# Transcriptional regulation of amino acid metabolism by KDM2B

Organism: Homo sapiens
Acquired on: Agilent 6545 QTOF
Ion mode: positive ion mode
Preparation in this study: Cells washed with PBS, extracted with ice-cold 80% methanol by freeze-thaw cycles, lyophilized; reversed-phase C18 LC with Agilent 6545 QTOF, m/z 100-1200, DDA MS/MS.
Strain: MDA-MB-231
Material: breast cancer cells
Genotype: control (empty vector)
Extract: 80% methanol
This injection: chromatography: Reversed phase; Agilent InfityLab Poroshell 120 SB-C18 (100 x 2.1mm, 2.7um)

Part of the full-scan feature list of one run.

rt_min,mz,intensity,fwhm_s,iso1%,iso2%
5.17,143.0721,2.8e5,7,-,-
5.17,160.0752,2.6e5,5,-,-
5.17,237.0866,2.0e5,5,-,-
5.17,316.2262,1.6e5,170,-,-
5.18,229.1542,2.7e5,13,-,-
5.18,165.1120,2.2e5,4,-,-
5.18,129.0545,1.7e5,13,-,-
5.18,182.1384,1.6e5,4,-,-
5.19,223.1072,4.3e5,4,-,-
5.20,295.1645,4.7e5,4,17,-
5.21,200.0911,9.5e5,4,-,-
5.21,392.1477,1.5e5,4,-,-
5.22,152.0703,1.6e5,15,-,-
5.24,231.1696,5.8e5,6,-,-
5.26,338.2039,4.8e5,5,43,-
5.26,146.0810,1.5e5,91,-,-
5.27,428.7470,3.2e5,4,38,-
5.30,237.1226,1.4e6,4,15,-
5.30,235.1685,1.5e5,13,-,-
5.31,347.1913,3.0e5,4,-,-
5.32,274.1753,4.3e5,4,12,-
5.32,229.1176,4.0e5,4,-,-
5.32,264.1432,2.8e5,49,-,-
5.33,279.1370,1.9e5,4,19,-
5.35,270.1676,2.0e5,5,28,-
5.39,237.1262,1.3e6,4,-,-
5.39,190.0528,5.0e5,6,-,-
5.39,150.0581,3.6e5,3,-,-
5.39,98.0603,1.7e5,14,-,-
5.41,503.7341,1.6e5,4,19,-
5.43,281.1126,1.2e6,4,14,-
5.44,109.1012,1.6e5,6,-,-
5.45,310.1492,3.2e5,4,13,-
5.45,424.2073,2.8e5,4,17,-
5.45,181.0283,1.5e5,38,-,-
5.46,413.2018,3.1e5,7,20,-
5.46,293.1127,2.3e5,4,25,-
5.46,458.2604,1.6e5,7,-,-
5.48,324.0925,1.1e6,5,10,5
5.48,136.0617,1.1e6,5,-,-
5.48,152.1278,7.1e5,4,-,-
5.48,180.1588,6.4e5,4,-,-
5.48,338.1083,4.7e5,4,-,-
5.48,277.1179,3.0e5,4,-,-
5.48,323.0961,2.8e5,5,-,-
5.48,356.1183,1.6e5,5,13,-
5.48,342.1029,1.5e5,4,-,-
5.49,340.0876,2.8e5,6,-,-
5.49,354.1034,1.7e5,5,-,-
5.49,328.1068,1.6e5,5,11,-
5.51,192.0650,7.7e5,4,11,-
5.51,177.9803,2.0e5,91,-,-
5.52,272.6409,1.9e5,4,28,-
5.54,229.1544,3.3e5,14,-,-
5.54,270.1539,2.9e5,5,9,-
5.54,383.1493,2.0e5,4,-,-
5.56,332.1800,2.5e5,4,16,-
5.56,145.0491,1.9e5,107,-,-
5.57,284.2060,6.3e5,4,12,-
5.57,90.0917,3.4e5,514,-,-
5.57,1094.1917,1.9e5,3,66,-
5.58,258.6620,1.2e6,6,33,-
5.58,262.1643,2.0e5,44,-,-
5.60,393.1796,7.8e5,4,14,4
5.60,377.1842,3.0e5,4,18,-
5.62,250.1277,1.6e5,58,-,-
5.63,160.0424,9.9e5,4,-,-
5.63,178.0530,4.7e5,4,-,-
5.66,687.8577,1.9e5,4,53,-
5.68,279.1371,7.4e5,4,13,-
5.72,254.1018,2.9e5,4,-,-
5.72,353.8653,1.9e5,4,57,-
5.73,269.0946,5.9e5,4,14,-
5.78,216.1227,2.0e5,21,-,-
5.78,527.1797,1.7e5,4,23,-
5.79,173.0285,9.6e5,278,-,-
5.79,232.1537,2.4e5,31,-,-
5.82,421.2549,2.4e5,4,18,-
5.85,180.1014,1.0e6,4,-,-
5.85,130.1588,7.5e5,6,-,-
5.85,120.0807,2.2e5,3,-,-
5.86,190.1069,5.8e5,6,-,-
5.88,157.1332,1.3e6,69,-,-
5.88,419.1973,5.8e5,4,40,-
5.88,162.9914,2.6e5,334,-,-
5.90,247.0739,1.5e6,5,-,-
5.90,160.1328,9.7e5,5,-,-
5.90,129.0908,8.5e5,6,-,-
5.90,333.1545,1.8e5,4,-,-
5.90,274.1642,1.6e5,29,-,-
5.91,246.1693,5.7e5,6,-,-
5.91,147.1012,2.3e5,5,-,-
5.93,319.1594,1.6e5,4,28,-
5.94,194.0070,3.0e5,104,-,-
5.94,168.0077,1.8e5,263,-,-
5.95,185.9735,3.8e5,261,-,-
5.95,218.1383,2.6e5,80,-,-
5.95,302.1593,2.3e5,41,-,-
5.95,205.9873,1.9e5,162,-,-
5.95,191.9713,1.6e5,89,-,-
5.97,166.9844,4.9e5,229,-,-
5.97,117.1022,4.7e5,235,-,-
5.97,89.0794,2.9e5,302,-,-
5.97,103.1313,1.7e5,49,-,-
5.98,136.9893,1.0e6,311,-,-
5.98,288.1949,3.4e5,328,-,-
5.98,601.3345,3.0e5,6,31,6
5.98,527.1800,2.6e5,5,27,-
5.99,116.0706,1.4e6,432,-,-
5.99,133.0791,1.3e6,357,5,-
5.99,217.0963,9.0e5,4,-,-
5.99,238.0736,3.6e5,4,-,-
5.99,252.0893,2.6e5,4,-,-
5.99,158.0961,2.6e5,76,-,-
5.99,149.9971,1.9e5,340,-,-
6.00,179.0634,9.2e5,509,-,-
6.00,143.1063,2.8e5,16,-,-
6.00,248.0334,1.6e5,4,-,-
6.00,301.1704,1.5e5,5,30,-
6.01,457.2531,3.4e5,5,48,-
6.01,265.1538,1.6e5,4,-,-
6.03,250.6811,2.2e5,4,20,-
6.04,105.0336,7.3e5,4,-,-
6.04,225.1229,3.7e5,4,-,-
6.07,227.1021,3.4e5,7,15,-
6.07,644.3360,3.3e5,4,32,-
6.07,421.1740,1.9e5,4,22,-
6.07,120.0654,1.8e5,121,-,-
6.09,292.1749,3.2e5,53,12,-
6.09,264.1432,3.0e5,12,-,-
6.09,168.9800,2.0e5,213,-,-
6.10,103.0868,4.8e5,9,-,-
6.10,320.2057,3.0e5,7,14,-
6.13,247.0738,6.9e5,6,-,-
6.14,533.7792,7.2e5,5,58,-
6.14,424.1699,2.9e5,4,19,-
6.16,354.1744,2.9e5,4,15,-
6.16,371.2015,1.6e5,4,15,-
6.18,172.0058,7.7e5,4,-,-
6.18,338.1701,4.8e5,4,18,-
6.19,167.1062,1.9e5,45,-,-
6.19,152.0703,1.9e5,457,-,-
6.20,254.1018,6.3e5,4,-,-
6.20,155.0701,1.6e5,65,-,-
6.22,104.9635,3.1e5,98,-,-
6.24,236.6652,2.4e5,4,-,-
6.25,329.1491,3.1e5,4,27,-
6.25,83.0860,2.1e5,5,-,-
6.25,213.1116,1.6e5,29,-,-
6.28,653.3055,1.3e6,4,62,-
6.28,314.1796,2.8e5,6,16,-
6.28,466.5183,2.3e5,6,35,-
6.28,466.2680,2.1e5,7,73,-
6.28,358.1966,2.0e5,4,19,-
6.30,245.1856,2.6e5,4,-,-
6.30,221.5765,2.3e5,4,-,-
6.31,283.1745,6.0e5,11,13,-
6.31,328.2321,2.6e5,14,-,-
6.32,304.1744,4.5e5,28,-,-
6.32,230.1380,2.3e5,10,-,-
6.32,185.0806,2.3e5,43,-,-
6.32,274.1641,2.0e5,23,-,-
6.35,261.1258,6.1e5,4,-,-
6.35,279.1370,3.5e5,3,17,-
6.35,260.1489,3.5e5,32,-,-
6.35,263.1415,3.0e5,5,-,-
6.35,293.1522,2.5e5,4,25,-
6.36,614.3333,1.5e5,6,112,-
6.37,520.2378,1.5e5,4,67,-
6.39,421.1743,2.1e5,4,17,-
6.41,259.1333,1.0e6,5,-,-
6.41,256.1146,9.0e5,3,9,-
6.41,104.0707,7.3e5,3,-,-
6.41,202.1069,7.0e5,5,-,-
6.41,216.1229,5.9e5,5,-,-
6.41,349.1939,4.7e5,4,28,-
6.41,321.2014,4.1e5,5,-,-
6.41,318.0850,2.7e5,3,-,-
6.41,348.1981,2.4e5,5,-,-
6.41,198.1121,2.1e5,5,-,-
6.41,334.0583,2.1e5,3,-,-
6.42,409.2080,6.9e5,4,21,-
6.42,333.0492,3.5e5,4,-,-
6.42,232.1177,1.7e5,10,17,-
6.43,248.0334,1.5e5,4,-,-
6.48,364.7016,7.2e5,6,41,-
6.48,786.1637,3.6e5,7,27,9
6.48,91.0393,3.3e5,126,-,-
6.48,295.6676,3.2e5,4,28,-
6.48,229.0270,1.5e5,4,-,-
6.51,701.3340,3.2e5,4,77,-
6.54,158.0121,1.8e5,4,-,-
6.58,158.0962,1.7e5,4,-,-
6.60,502.3231,5.1e5,4,25,-
6.61,392.1814,6.5e5,4,19,5
6.61,180.1014,1.9e5,19,-,-
6.62,235.1797,6.8e5,16,-,-
6.62,260.1489,3.4e5,37,-,-
6.62,125.0387,2.3e5,331,-,-
6.62,528.0369,2.3e5,5,55,-
6.62,703.7141,1.9e5,5,115,-
6.63,332.2060,5.0e5,30,18,-
6.63,528.2889,2.2e5,4,38,-
6.63,313.1204,1.7e5,4,-,-
6.63,358.1057,1.5e5,4,14,-
6.64,364.1853,1.5e5,4,25,-
6.66,632.7995,4.7e5,4,64,-
6.67,301.1865,5.6e5,4,29,-
6.69,127.9792,1.9e5,5,-,-
6.69,663.3866,1.6e5,5,53,-
6.70,442.5922,5.7e5,5,71,-
6.74,190.1069,1.1e6,4,-,-
6.74,287.0798,9.3e5,21,-,-
6.74,149.1172,4.8e5,4,-,-
6.74,332.1379,3.9e5,6,-,-
6.74,144.1016,2.3e5,3,-,-
6.74,398.2020,1.8e5,4,17,-
6.75,415.2287,2.6e5,4,16,-
6.76,109.0649,2.0e5,84,-,-
6.78,276.1436,3.1e5,61,-,-
6.79,290.1594,1.2e6,31,14,-
6.79,169.0855,4.6e5,109,-,-
6.80,682.3301,2.9e5,5,74,-
6.80,396.2422,2.1e5,4,64,-
6.80,593.8599,1.7e5,4,66,-
6.81,194.1171,4.5e5,9,-,-
6.81,97.1015,4.5e5,3,-,-
6.82,111.0805,3.9e5,52,-,-
6.83,220.1174,1.1e6,9,10,-
6.83,188.1277,2.7e5,33,-,-
6.83,153.0906,2.7e5,180,-,-
6.83,529.2957,2.2e5,4,22,-
6.85,216.1589,2.4e5,26,-,-
6.87,489.2709,3.4e5,4,49,-
6.87,326.5158,2.1e5,4,65,-
6.88,332.2061,3.9e5,12,19,-
6.88,97.0650,3.0e5,33,-,-
6.89,372.2585,3.3e5,7,18,-
6.89,358.2066,3.2e5,7,17,38
6.91,327.2010,6.8e5,7,13,-
6.91,319.1934,2.5e5,29,-,-
6.92,457.1118,5.6e5,5,19,-
6.92,388.2337,1.5e5,7,29,-
6.93,328.1420,2.0e5,4,25,-
6.94,262.1643,6.6e5,53,-,-
6.95,219.1122,4.5e5,4,-,-
6.95,799.4110,2.3e5,6,155,-
6.97,799.6630,3.9e5,5,55,-
6.97,639.9335,3.8e5,5,-,-
6.97,640.1332,3.7e5,5,-,-
6.97,86.0605,2.7e5,164,-,-
6.97,639.7306,2.2e5,6,30,-
6.97,640.3330,2.1e5,6,-,-
6.97,280.1749,1.9e5,4,-,-
6.97,252.1434,1.5e5,6,-,-
6.98,243.1332,5.0e5,4,-,-
6.98,383.5569,3.9e5,4,64,-
6.98,276.1795,3.9e5,29,-,-
6.98,455.1582,2.0e5,4,26,-
6.98,574.8321,1.8e5,4,59,-
6.98,533.4454,1.7e5,5,66,-
6.99,166.1434,1.4e6,6,-,-
6.99,131.1065,6.3e5,5,-,-
7.00,95.0859,6.8e5,9,-,-
7.01,381.2043,3.8e5,4,33,-
7.03,450.7598,4.9e5,4,43,-
7.03,91.0393,3.5e5,224,-,-
7.03,474.2551,2.0e5,4,20,-
7.03,178.0856,1.5e5,31,-,-
7.05,347.6964,1.9e5,4,-,-
7.05,144.0653,1.5e5,278,-,-
7.05,555.9726,1.5e5,5,73,-
7.06,232.1537,3.7e5,45,11,-
7.06,353.6803,2.6e5,5,41,-
7.06,423.2516,1.6e5,6,60,-
7.07,421.1740,1.5e5,4,16,-
7.08,180.0802,3.0e5,23,-,-
7.10,387.2598,1.7e5,4,-,-
7.11,507.2105,2.4e5,4,22,-
7.11,531.3082,1.6e5,4,39,-
7.12,192.1013,3.5e5,26,14,-
7.13,302.2066,5.9e5,4,14,-
7.14,194.1748,1.1e6,4,-,-
7.14,166.1433,6.8e5,4,-,-
7.14,766.8534,3.5e5,4,76,-
7.14,131.1065,2.6e5,4,-,-
7.14,601.3657,2.0e5,4,27,-
7.14,229.1067,1.5e5,62,-,-
7.16,364.1875,1.9e5,3,16,-
7.17,380.1839,1.9e5,4,-,-
7.17,643.6924,1.8e5,4,73,-
7.18,350.0836,3.5e5,8,16,10
7.18,951.2856,2.6e5,4,-,-
7.18,240.0860,2.5e5,26,-,-
7.18,951.4868,2.1e5,4,-,-
7.18,792.9071,2.0e5,4,-,-
7.18,200.2005,1.6e5,86,-,-
7.18,721.3546,1.6e5,3,65,-
7.18,951.0870,1.6e5,5,38,-
7.18,594.9323,1.6e5,4,-,-
7.20,457.2646,3.6e5,6,25,-
7.20,278.1588,3.2e5,54,-,-
7.22,306.1907,6.8e5,44,14,-
7.23,127.1117,3.4e5,3,-,-
7.23,145.1220,3.2e5,4,-,-
7.23,668.3415,2.4e5,5,59,-
7.23,668.0909,2.1e5,5,97,-
7.24,109.1012,3.0e5,9,-,-
7.25,257.1136,4.4e5,4,-,-
7.25,459.2535,2.7e5,5,21,-
7.25,138.0910,2.0e5,44,-,-
7.26,254.1018,5.0e5,4,-,-
7.26,136.0754,3.3e5,3,-,-
7.26,258.1330,1.7e5,35,-,-
7.29,143.1063,2.2e5,20,-,-
7.30,243.1332,7.8e5,5,-,-
7.30,587.2343,2.2e5,5,35,-
7.34,203.1383,1.8e5,4,-,-
7.35,455.7361,2.3e5,4,45,-
7.35,334.1847,1.9e5,43,18,-
7.35,130.1588,1.7e5,58,-,-
7.37,166.0860,2.2e5,20,-,-
7.38,314.7097,4.4e5,4,30,-
7.39,279.1694,2.0e5,4,-,-
7.41,334.2214,3.6e5,3,15,-
7.41,344.7149,2.2e5,4,-,-
7.41,568.3447,1.7e5,6,73,-
7.41,538.3169,1.6e5,4,49,-
7.41,145.0492,1.5e5,108,-,-
7.42,294.1905,6.9e5,75,13,-
7.42,402.2324,4.1e5,5,21,-
7.43,371.2269,8.5e5,5,19,3
7.43,101.0599,2.6e5,140,-,-
7.43,201.1468,2.6e5,4,19,-
7.43,579.7914,2.5e5,4,57,-
7.43,432.2605,2.5e5,5,-,-
7.44,416.2840,5.2e5,5,20,-
7.45,478.2721,2.9e5,4,60,-
7.45,319.1826,2.5e5,4,53,-
7.47,194.1171,4.9e5,347,-,-
7.47,685.7108,3.9e5,4,95,-
7.49,462.9298,2.8e5,5,59,-
7.50,348.2010,5.7e5,16,17,-
7.50,377.1444,1.8e5,3,-,-
7.51,376.2325,6.6e5,12,-,-
7.53,272.1484,3.4e5,37,-,-
7.53,300.1801,2.8e5,49,18,-
7.53,316.1750,2.1e5,40,-,-
7.53,256.0354,1.9e5,4,-,-
7.55,924.6777,1.5e5,6,-,-
7.57,678.9227,1.1e6,5,6,-
7.57,950.8882,1.0e6,5,-,-
7.57,679.3509,9.3e5,5,-,-
7.57,949.8873,8.3e5,5,-,-
7.57,594.3081,7.8e5,5,-,-
7.57,594.4349,6.5e5,5,-,-
7.57,594.1842,5.4e5,5,50,-
7.57,953.8913,5.4e5,17,-,-
7.57,594.5590,5.1e5,5,-,-
7.57,795.0776,4.1e5,11,-,-
7.57,678.7801,3.9e5,5,33,-
7.57,166.1433,3.6e5,3,-,-
7.57,681.6382,2.5e5,10,-,-
7.57,830.7538,2.0e5,6,-,-
7.57,954.2910,1.6e5,9,-,-
7.57,404.2196,1.6e5,4,46,-
7.57,594.8098,1.5e5,4,-,-
7.59,791.9063,1.5e6,5,110,-
7.59,679.0655,1.4e6,5,-,-
7.59,679.2082,1.2e6,5,-,-
7.59,993.5049,8.9e5,4,11,-
7.59,993.7054,8.2e5,4,-,-
7.59,791.7424,7.1e5,5,59,-
7.59,993.9060,6.6e5,4,-,-
7.59,993.3043,6.5e5,5,33,-
7.59,1187.6135,6.3e5,5,23,-
7.59,828.0862,6.2e5,5,56,-
7.59,827.9221,4.8e5,4,112,-
7.59,1187.3614,4.8e5,6,126,-
7.59,709.9327,4.6e5,3,-,-
7.59,828.4206,4.5e5,4,-,-
7.59,679.4945,4.5e5,5,-,-
7.59,710.0765,4.4e5,4,-,-
7.59,1188.1087,4.1e5,4,-,-
7.59,994.1061,4.1e5,4,-,-
7.59,679.6374,3.4e5,4,-,-
7.59,709.7896,3.0e5,5,-,-
7.59,710.2200,2.6e5,5,-,-
7.59,594.0575,2.3e5,5,-,-
7.59,827.7531,2.2e5,4,64,-
7.59,437.2384,2.2e5,4,-,-
7.59,993.1033,2.2e5,5,-,-
7.59,1187.1099,2.2e5,5,-,-
7.59,710.3637,2.0e5,4,-,-
7.59,621.3179,1.8e5,4,-,-
7.59,456.2364,1.7e5,4,77,-
7.60,621.4427,2.2e5,4,-,-
7.60,621.5677,1.6e5,5,-,-
7.61,279.1698,6.9e5,4,19,-
7.61,997.1036,2.4e5,5,-,-
